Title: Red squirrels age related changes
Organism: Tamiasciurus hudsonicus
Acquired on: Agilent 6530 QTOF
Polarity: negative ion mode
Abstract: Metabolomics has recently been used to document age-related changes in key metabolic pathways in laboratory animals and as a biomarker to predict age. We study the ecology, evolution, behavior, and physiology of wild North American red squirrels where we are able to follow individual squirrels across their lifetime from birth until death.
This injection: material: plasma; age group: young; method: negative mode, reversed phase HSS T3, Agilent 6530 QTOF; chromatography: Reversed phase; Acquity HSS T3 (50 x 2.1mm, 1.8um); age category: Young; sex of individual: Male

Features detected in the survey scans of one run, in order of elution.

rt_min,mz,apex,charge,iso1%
19.43,567.177,1.5e3,-,-
19.43,563.162,1.3e3,-,-
19.45,146.936,1.2e3,-,-
19.46,383.186,1.6e3,1,39
19.46,219.849,1.5e3,-,-
19.46,551.321,1.5e3,-,-
19.48,401.197,1.2e3,-,-
19.49,178.976,1.7e3,-,-
19.49,523.327,1.4e3,1,35
19.49,628.311,1.2e3,-,-
19.50,265.852,1.4e3,-,-
19.50,187.875,1.3e3,-,-
19.52,219.847,1.6e3,-,-
19.52,375.202,1.6e3,-,-
19.53,375.205,1.7e3,-,-
19.53,281.863,1.2e3,-,-
19.54,708.304,2.1e3,1,47
19.54,134.864,1.5e3,-,-
19.56,233.861,1.7e3,-,-
19.56,201.889,1.6e3,-,-
19.56,546.298,1.4e3,1,41
19.56,265.854,1.3e3,-,-
19.58,347.215,1.4e3,-,-
19.59,637.359,2.9e3,1,35
19.59,403.210,1.3e3,-,-
19.60,235.858,1.3e3,-,-
19.60,673.323,1.2e3,1,59
19.61,215.165,3.5e3,1,12
19.61,315.250,1.2e3,-,-
19.63,301.201,1.7e3,-,-
19.66,347.204,1.3e3,1,31
19.68,333.207,7.1e3,1,21
19.68,411.201,3.4e3,-,-
19.68,995.661,2.1e3,1,60
19.68,418.263,2.1e3,-,-
19.68,248.961,1.7e3,-,-
19.68,136.893,1.3e3,-,-
19.68,604.204,1.3e3,1,49
19.69,161.045,1.4e3,-,-
19.69,331.245,1.3e3,-,-
19.71,146.934,1.2e3,-,-
19.72,379.213,1.4e3,-,-
19.72,287.220,1.2e3,-,-
19.73,317.212,5.3e3,1,23
19.73,385.202,1.7e3,-,-
19.73,627.358,1.4e3,1,36
19.73,287.613,1.3e3,-,-
19.74,626.310,2.0e3,-,-
19.78,513.299,2.0e3,1,36
19.78,523.328,4.1e3,1,39
19.80,411.203,7.4e3,1,26
19.80,375.203,3.5e3,1,23
19.80,279.867,1.3e3,-,-
19.83,405.265,1.4e3,-,-
19.83,125.873,1.4e3,-,-
19.85,233.154,5.0e3,1,19
19.85,239.166,3.3e3,-,-
19.86,417.322,1.8e3,-,-
19.87,257.820,1.8e3,-,-
19.87,269.841,1.3e3,-,-
19.88,313.238,5.8e3,1,21
19.88,626.311,1.9e3,1,51
19.88,242.943,2.0e3,-,-
19.88,349.213,1.2e3,-,-
19.89,265.853,1.4e3,-,-
19.94,327.218,1.7e3,-,-
19.94,267.195,1.7e3,-,-
19.95,483.242,2.1e3,-,-
19.95,345.977,1.6e3,-,-
19.96,183.139,4.4e3,-,-
19.96,283.064,1.7e3,-,-
19.96,343.981,1.6e3,-,-
19.96,289.119,1.4e3,-,-
19.96,312.067,1.2e3,-,-
19.97,302.039,1.7e3,-,-
19.97,345.171,1.6e3,-,-
19.98,251.128,1.7e3,-,-
19.98,113.989,1.2e3,-,-
19.98,313.094,1.2e3,-,-
19.98,418.263,2.8e3,1,37
19.98,580.324,1.2e3,1,49
19.99,134.864,1.6e3,-,-
20.00,663.485,3.7e3,1,46
20.01,415.195,2.6e3,1,23
20.02,827.552,5.1e3,1,51
20.02,604.204,4.8e3,1,40
20.02,315.253,1.8e3,-,-
20.02,614.234,1.6e3,1,56
20.03,651.484,3.9e3,1,38
20.03,640.179,2.7e3,1,33
20.03,542.334,2.5e3,1,38
20.03,611.291,2.1e3,1,52
20.03,309.206,1.3e3,-,-
20.03,624.262,2.0e3,1,64
20.04,607.203,1.2e3,-,-
20.05,134.892,2.9e3,-,-
20.09,571.331,3.3e3,1,34
20.09,201.887,1.5e3,-,-
20.10,288.620,4.2e3,1,19
20.12,145.928,1.3e3,-,-
